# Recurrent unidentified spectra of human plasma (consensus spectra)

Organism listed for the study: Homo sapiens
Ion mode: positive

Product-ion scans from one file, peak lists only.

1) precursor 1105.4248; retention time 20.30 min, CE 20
strong (20–50 %): m/z 186.076 314.135 199.108 462.256 126.055 161.092 274.092 72.081 171.113 334.161 385.208
very strong (> 50 %): m/z 204.087 413.203 1105.428

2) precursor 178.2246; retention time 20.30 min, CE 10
weak (≤ 5 %): m/z 59.049 137.096 96.961 128.951 161.132 161.096 133.101 161.060 121.101
medium (5–20 %): m/z 169.977 119.085
strong (20–50 %): m/z 114.971 155.975
very strong (> 50 %): m/z 137.987

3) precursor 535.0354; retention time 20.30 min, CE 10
weak (≤ 5 %): m/z 534.296
very strong (> 50 %): m/z 535.034

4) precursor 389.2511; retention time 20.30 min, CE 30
weak (≤ 5 %): m/z 89.060 301.980 133.085 201.962 183.951
medium (5–20 %): m/z 302.988
very strong (> 50 %): m/z 389.251

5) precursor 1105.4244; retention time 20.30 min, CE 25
strong (20–50 %): m/z 70.060 186.072 86.092 126.050 229.114
very strong (> 50 %): m/z 204.082 129.098 314.131 413.200 171.108 138.050 199.103 385.205 1105.425

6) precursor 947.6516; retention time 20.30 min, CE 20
medium (5–20 %): m/z 189.084 933.360 933.216 204.083 945.508 199.104 941.937 413.201 72.077 171.109
strong (20–50 %): m/z 945.649 217.079 945.367
very strong (> 50 %): m/z 947.651

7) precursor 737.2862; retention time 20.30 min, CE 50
medium (5–20 %): m/z 72.077 213.084 187.105 56.046 102.052 240.132 60.041
strong (20–50 %): m/z 86.093 84.041 74.057
very strong (> 50 %): m/z 84.077 129.099 70.062 120.078

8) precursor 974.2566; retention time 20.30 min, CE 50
strong (20–50 %): m/z 70.064 189.086 159.090 217.081 126.054 102.054 60.043 101.070
very strong (> 50 %): m/z 84.079 129.101 120.079 86.095 72.079 84.043

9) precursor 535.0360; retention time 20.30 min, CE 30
weak (≤ 5 %): m/z 189.076 142.067 311.968 184.072
medium (5–20 %): m/z 349.980 144.083 319.991
strong (20–50 %): m/z 302.987 347.967 301.980 535.035 293.957
very strong (> 50 %): m/z 188.073 348.975

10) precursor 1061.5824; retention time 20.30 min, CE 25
medium (5–20 %): m/z 186.087 271.177 300.175 384.261 394.245 248.124 367.234 282.145 169.134 413.259 101.071
strong (20–50 %): m/z 86.097 412.255
very strong (> 50 %): m/z 299.172

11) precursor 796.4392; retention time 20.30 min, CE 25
medium (5–20 %): m/z 186.087 129.102 367.234 101.071 169.133 84.044 70.065 282.145 197.128 147.076 248.124 395.227
strong (20–50 %): m/z 299.171
very strong (> 50 %): m/z 86.096

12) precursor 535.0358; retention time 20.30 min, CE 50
weak (≤ 5 %): m/z 348.975 277.980 293.957 260.977 259.969 319.990
medium (5–20 %): m/z 201.961 188.073 301.980 183.950 303.990 278.987 142.067
very strong (> 50 %): m/z 302.987

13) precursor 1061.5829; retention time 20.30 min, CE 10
weak (≤ 5 %): m/z 292.104 204.087 1056.581
medium (5–20 %): m/z 274.092
very strong (> 50 %): m/z 1061.583

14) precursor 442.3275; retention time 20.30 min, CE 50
medium (5–20 %): m/z 88.112 128.071 111.044 71.086 83.086 100.076 85.065 55.054 140.071
strong (20–50 %): m/z 100.112 210.149 198.149
very strong (> 50 %): m/z 170.154 182.154

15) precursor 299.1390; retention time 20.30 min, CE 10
weak (≤ 5 %): m/z 283.175
very strong (> 50 %): m/z 299.139

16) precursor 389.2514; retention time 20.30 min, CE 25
weak (≤ 5 %): m/z 89.059 348.976 133.085 301.980 177.111
medium (5–20 %): m/z 302.988
very strong (> 50 %): m/z 389.251

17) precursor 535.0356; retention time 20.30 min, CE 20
weak (≤ 5 %): m/z 349.982 301.980 293.957 189.076 144.083 491.044 463.997 365.978 489.029 491.992
medium (5–20 %): m/z 347.967 348.975
strong (20–50 %): m/z 188.072
very strong (> 50 %): m/z 535.035

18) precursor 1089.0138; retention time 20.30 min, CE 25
strong (20–50 %): m/z 132.102 197.129 169.134 84.045 84.081 266.150 185.165 328.187
very strong (> 50 %): m/z 86.097 120.081 70.066 243.134 129.103 72.081

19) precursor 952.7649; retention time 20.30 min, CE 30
medium (5–20 %): m/z 185.165 328.187
strong (20–50 %): m/z 84.081 84.045 132.102 243.134 169.134 197.128 136.076
very strong (> 50 %): m/z 86.097 120.081 70.065 72.081 129.102

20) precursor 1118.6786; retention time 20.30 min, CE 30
strong (20–50 %): m/z 84.081 70.066 74.061 148.061 136.076 119.082 462.220
very strong (> 50 %): m/z 129.103 120.081 86.097 101.071 84.045 230.114 72.081

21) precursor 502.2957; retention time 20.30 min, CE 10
weak (≤ 5 %): m/z 479.194 361.273
very strong (> 50 %): m/z 502.295

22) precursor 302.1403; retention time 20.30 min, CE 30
weak (≤ 5 %): m/z 106.064 255.113 237.908 93.057 243.113 256.097 256.116 272.093
very strong (> 50 %): m/z 302.140

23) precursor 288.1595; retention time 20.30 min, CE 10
weak (≤ 5 %): m/z 203.070
very strong (> 50 %): m/z 288.159

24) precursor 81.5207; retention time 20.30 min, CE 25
weak (≤ 5 %): m/z 67.042 79.018 55.054 74.975 65.039
medium (5–20 %): m/z 54.034 53.039 79.054
very strong (> 50 %): m/z 56.965

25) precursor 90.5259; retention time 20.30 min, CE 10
weak (≤ 5 %): m/z 71.929 70.012
medium (5–20 %): m/z 87.004 77.013 86.018 74.975 72.937
strong (20–50 %): m/z 60.044 79.018
very strong (> 50 %): m/z 72.081 88.023 56.965

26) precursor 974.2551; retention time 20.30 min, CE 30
medium (5–20 %): m/z 120.079 159.090 84.043 126.053 288.118 201.086 171.075 154.048
strong (20–50 %): m/z 189.085 161.091 86.095 129.101
very strong (> 50 %): m/z 72.079 217.081

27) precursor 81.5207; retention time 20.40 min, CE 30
weak (≤ 5 %): m/z 79.018 55.054 65.039 74.975
medium (5–20 %): m/z 53.039 79.054 67.042
strong (20–50 %): m/z 54.034
very strong (> 50 %): m/z 56.965

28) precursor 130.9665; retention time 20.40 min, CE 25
weak (≤ 5 %): m/z 107.951 89.940 116.972 78.999 113.964
medium (5–20 %): m/z 79.018 115.964 87.004 97.010 56.965 71.930 125.961 60.045
very strong (> 50 %): m/z 88.005

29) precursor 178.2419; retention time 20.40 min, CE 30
medium (5–20 %): m/z 68.049 120.056 110.071 150.066 132.081 105.070 150.091 69.045 114.971 91.054 136.075 136.087
very strong (> 50 %): m/z 137.082 95.060

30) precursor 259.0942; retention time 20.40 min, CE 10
weak (≤ 5 %): m/z 259.168 259.205 258.112 258.098
very strong (> 50 %): m/z 259.094
